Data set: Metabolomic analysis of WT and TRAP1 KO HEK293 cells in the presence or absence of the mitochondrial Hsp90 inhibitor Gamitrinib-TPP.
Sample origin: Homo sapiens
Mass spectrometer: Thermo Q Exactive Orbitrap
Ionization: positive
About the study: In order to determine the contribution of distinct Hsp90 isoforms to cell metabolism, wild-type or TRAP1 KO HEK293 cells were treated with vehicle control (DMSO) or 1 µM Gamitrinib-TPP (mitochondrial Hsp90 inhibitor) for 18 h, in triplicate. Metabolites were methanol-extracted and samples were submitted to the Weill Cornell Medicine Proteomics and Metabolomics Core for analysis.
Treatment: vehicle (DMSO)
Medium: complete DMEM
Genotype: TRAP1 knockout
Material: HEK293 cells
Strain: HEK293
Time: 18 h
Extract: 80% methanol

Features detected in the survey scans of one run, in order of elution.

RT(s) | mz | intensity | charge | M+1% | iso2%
1022 | 253.096 | 2.7e4 | - | - | -
1022 | 129.054 | 1.9e4 | - | - | -
1022 | 153.066 | 1.6e4 | - | - | -
1024 | 175.112 | 2.0e5 | - | - | -
1024 | 175.113 | 2.0e5 | - | - | -
1024 | 177.123 | 1.1e5 | - | - | -
1024 | 164.107 | 2.0e4 | - | - | -
1025 | 373.055 | 2.1e4 | - | - | -
1026 | 155.082 | 2.3e4 | - | - | -
1026 | 109.076 | 2.3e4 | - | - | -
1026 | 187.180 | 2.1e4 | - | - | -
1026 | 131.101 | 1.9e4 | - | - | -
1026 | 175.142 | 1.7e4 | - | - | -
1028 | 96.044 | 8.0e4 | - | - | -
1028 | 242.907 | 4.7e4 | - | - | -
1028 | 153.102 | 1.8e4 | - | - | -
1030 | 180.904 | 6.0e4 | - | - | -
1030 | 159.113 | 3.4e4 | - | - | -
1031 | 76.076 | 2.0e4 | - | - | -
1031 | 124.938 | 1.9e4 | - | - | -
1034 | 124.039 | 4.2e4 | - | - | -
1034 | 186.912 | 1.9e4 | - | - | -
1035 | 164.136 | 3.0e4 | - | - | -
1038 | 103.131 | 2.1e4 | - | - | -
1042 | 382.015 | 3.2e4 | - | - | -
1042 | 541.996 | 2.1e4 | - | - | -
1043 | 189.135 | 2.3e5 | 1 | 10 | -
1043 | 665.128 | 5.0e4 | - | - | -
1043 | 194.045 | 2.8e4 | - | - | -
1043 | 276.071 | 2.8e4 | - | - | -
1043 | 581.975 | 1.7e4 | - | - | -
1045 | 366.041 | 2.5e5 | 1 | 13 | -
1045 | 360.033 | 1.3e5 | 1 | 14 | -
1045 | 304.066 | 8.7e4 | 1 | 15 | -
1045 | 464.018 | 8.1e4 | 1 | 15 | -
1045 | 410.005 | 2.7e4 | - | - | -
1045 | 212.055 | 1.9e4 | - | - | -
1045 | 687.110 | 1.8e4 | - | - | -
1045 | 422.036 | 1.7e4 | - | - | -
1045 | 286.056 | 1.5e4 | - | - | -
1046 | 388.023 | 8.6e4 | 1 | 15 | -
1046 | 339.103 | 3.1e4 | - | - | -
1046 | 486.000 | 3.1e4 | - | - | -
1046 | 549.981 | 2.2e4 | - | - | -
1046 | 157.134 | 2.1e4 | - | - | -
1046 | 464.005 | 1.5e4 | - | - | -
1047 | 403.997 | 1.8e4 | - | - | -
1054 | 355.944 | 2.3e4 | - | - | -
1056 | 104.107 | 1.8e4 | - | - | -
1058 | 456.858 | 2.5e4 | - | - | -
1058 | 245.926 | 1.7e4 | - | - | -
1059 | 246.922 | 4.7e4 | - | - | -
1059 | 377.925 | 2.1e4 | - | - | -
1064 | 136.089 | 2.8e4 | - | - | -
1067 | 309.095 | 2.0e4 | - | - | -
1068 | 320.218 | 4.4e4 | - | - | -
1068 | 298.903 | 4.2e4 | - | - | -
1068 | 402.875 | 3.0e4 | - | - | -
1072 | 220.925 | 1.8e5 | - | - | -
1075 | 380.894 | 2.0e4 | - | - | -
1077 | 261.952 | 4.6e4 | - | - | -
1081 | 150.128 | 1.7e4 | - | - | -
1085 | 346.881 | 2.6e4 | - | - | -
1088 | 331.944 | 3.2e4 | - | - | -
1088 | 320.884 | 2.1e4 | - | - | -
1091 | 334.961 | 1.8e4 | - | - | -
1092 | 432.888 | 5.1e4 | 1 | 21 | -
1096 | 250.051 | 1.8e4 | - | - | -
1099 | 346.982 | 7.2e4 | - | - | -
1099 | 324.899 | 2.6e4 | - | - | -
1100 | 222.001 | 6.2e4 | - | - | -
1103 | 532.847 | 2.1e4 | - | - | -
1104 | 180.159 | 7.0e4 | - | - | -
1105 | 222.005 | 2.9e4 | - | - | -
1105 | 244.933 | 2.2e4 | - | - | -
1107 | 375.938 | 6.3e4 | - | - | -
1107 | 368.906 | 1.6e4 | - | - | -
1109 | 78.956 | 1.8e4 | - | - | -
1112 | 287.948 | 2.5e4 | - | - | -
1112 | 337.934 | 1.6e4 | - | - | -
1115 | 400.888 | 4.5e4 | - | - | -
1115 | 228.064 | 2.6e4 | - | - | -
1115 | 299.978 | 2.0e4 | - | - | -
1116 | 144.138 | 4.1e4 | - | - | -
1116 | 389.977 | 2.2e4 | - | - | -
1119 | 370.982 | 3.8e4 | - | - | -
1119 | 373.322 | 2.6e4 | - | - | -
1119 | 311.945 | 2.5e4 | - | - | -
1120 | 391.284 | 1.0e5 | 1 | 31 | -
1120 | 335.945 | 2.3e4 | - | - | -
1120 | 187.037 | 1.8e4 | - | - | -
1121 | 293.989 | 6.6e4 | - | - | -
1121 | 424.858 | 2.9e4 | - | - | -
1121 | 652.842 | 2.4e4 | - | - | -
1121 | 427.932 | 2.2e4 | - | - | -
1121 | 313.934 | 2.0e4 | - | - | -
1122 | 322.910 | 1.2e5 | - | - | -
1122 | 338.884 | 2.3e4 | - | - | -
1124 | 339.971 | 4.5e4 | - | - | -
1124 | 239.027 | 2.3e4 | - | - | -
1124 | 274.994 | 2.2e4 | - | - | -
1124 | 444.895 | 1.9e4 | - | - | -
1124 | 367.911 | 1.7e4 | - | - | -
1126 | 210.957 | 2.5e4 | - | - | -
1128 | 351.937 | 1.0e5 | 1 | 19 | -
1128 | 240.011 | 7.6e4 | - | - | -
1128 | 264.011 | 6.0e4 | - | - | -
1129 | 234.077 | 9.1e4 | - | - | -
1129 | 186.995 | 4.5e4 | - | - | -
1129 | 135.102 | 4.0e4 | - | - | -
1129 | 430.899 | 1.8e4 | - | - | -
1130 | 90.091 | 8.4e4 | - | - | -
1130 | 204.045 | 7.3e4 | - | - | -
1130 | 453.881 | 3.3e4 | - | - | -
1130 | 148.097 | 1.7e4 | - | - | -
1130 | 118.123 | 1.6e4 | - | - | -
1132 | 278.903 | 4.7e4 | - | - | -
1132 | 281.968 | 2.0e4 | - | - | -
1132 | 262.982 | 1.6e4 | - | - | -
1132 | 136.022 | 1.6e4 | - | - | -
1133 | 216.012 | 3.9e4 | - | - | -
1133 | 106.972 | 2.0e4 | - | - | -
1134 | 110.060 | 3.4e4 | - | - | -
1134 | 276.962 | 2.1e4 | - | - | -
1134 | 204.923 | 2.1e4 | - | - | -
1136 | 102.128 | 2.5e5 | - | - | -
1136 | 452.881 | 1.4e5 | - | - | -
1136 | 203.061 | 9.7e4 | - | - | -
1136 | 198.001 | 6.1e4 | - | - | -
1136 | 236.113 | 5.5e4 | - | - | -
1136 | 393.298 | 5.2e4 | 1 | 29 | -
1136 | 258.022 | 4.0e4 | - | - | -
1136 | 261.121 | 3.8e4 | - | - | -
1137 | 88.112 | 1.6e5 | - | - | -
1137 | 104.992 | 1.0e5 | - | - | -
1137 | 144.928 | 9.0e4 | - | - | -
1137 | 275.978 | 8.0e4 | - | - | -
1137 | 454.869 | 7.9e4 | - | - | -
1137 | 257.933 | 5.1e4 | - | - | -
1137 | 168.946 | 5.0e4 | - | - | -
1137 | 536.862 | 3.1e4 | - | - | -
1137 | 184.920 | 1.7e4 | - | - | -
1246 | 118.086 | 2.7e4 | - | - | -
1247 | 84.081 | 2.2e5 | - | - | -
1247 | 114.073 | 2.0e5 | - | - | -
1247 | 98.071 | 1.7e5 | 1 | 4 | -
1247 | 186.995 | 1.1e5 | - | - | -
1247 | 222.005 | 7.7e4 | - | - | -
1247 | 123.079 | 7.3e4 | - | - | -
1247 | 71.086 | 4.8e4 | 1 | 11 | -
1247 | 98.096 | 4.4e4 | - | - | -
1247 | 198.989 | 4.4e4 | - | - | -
1247 | 206.028 | 4.3e4 | - | - | -
1247 | 262.982 | 4.2e4 | - | - | -
1247 | 199.001 | 3.2e4 | - | - | -
1247 | 99.079 | 3.0e4 | - | - | -
1247 | 146.165 | 2.5e4 | - | - | -
1247 | 225.029 | 2.3e4 | - | - | -
1247 | 112.112 | 2.2e4 | - | - | -
1247 | 247.004 | 2.1e4 | - | - | -
1247 | 120.966 | 1.7e4 | - | - | -
1247 | 202.014 | 1.5e4 | - | - | -
1248 | 181.028 | 2.2e5 | 1 | 7 | -
1248 | 165.051 | 1.5e5 | 1 | 4 | 15
1248 | 212.095 | 1.5e5 | 1 | 8 | 5
1248 | 158.013 | 1.3e5 | - | - | -
1248 | 147.076 | 8.6e4 | 1 | 7 | -
1248 | 199.039 | 8.0e4 | 1 | 6 | -
1248 | 164.930 | 7.4e4 | - | - | -
1248 | 87.081 | 6.6e4 | - | - | -
1248 | 171.113 | 5.9e4 | 1 | 12 | -
1248 | 241.050 | 5.1e4 | 1 | 9 | -
1248 | 128.954 | 4.8e4 | - | - | -
1248 | 142.035 | 4.7e4 | - | - | -
1248 | 183.062 | 4.7e4 | 1 | 16 | 13
1248 | 218.034 | 4.5e4 | - | - | -
1248 | 104.071 | 4.5e4 | - | - | -
1248 | 129.127 | 4.1e4 | - | - | -
1248 | 227.926 | 3.8e4 | - | - | -
1248 | 222.055 | 3.7e4 | 1 | 8 | -
1248 | 90.073 | 3.5e4 | - | - | -
1248 | 234.077 | 3.5e4 | - | - | -
1248 | 200.023 | 3.4e4 | - | - | -
1248 | 192.945 | 3.3e4 | - | - | -
1248 | 176.023 | 3.2e4 | - | - | -
1248 | 225.072 | 3.1e4 | - | - | -
1248 | 180.978 | 2.8e4 | - | - | -
1248 | 156.990 | 2.5e4 | - | - | -
1248 | 247.094 | 2.5e4 | - | - | -
1248 | 202.056 | 2.4e4 | - | - | -
1248 | 140.068 | 2.4e4 | - | - | -
1248 | 112.051 | 2.3e4 | - | - | -
1248 | 132.077 | 2.3e4 | - | - | -
1248 | 111.092 | 2.2e4 | - | - | -
1248 | 184.181 | 2.1e4 | - | - | -
1248 | 103.087 | 1.9e4 | - | - | -
1248 | 184.046 | 1.8e4 | - | - | -
1248 | 194.118 | 1.8e4 | - | - | -
1248 | 166.051 | 1.8e4 | - | - | -
1248 | 218.984 | 1.7e4 | - | - | -
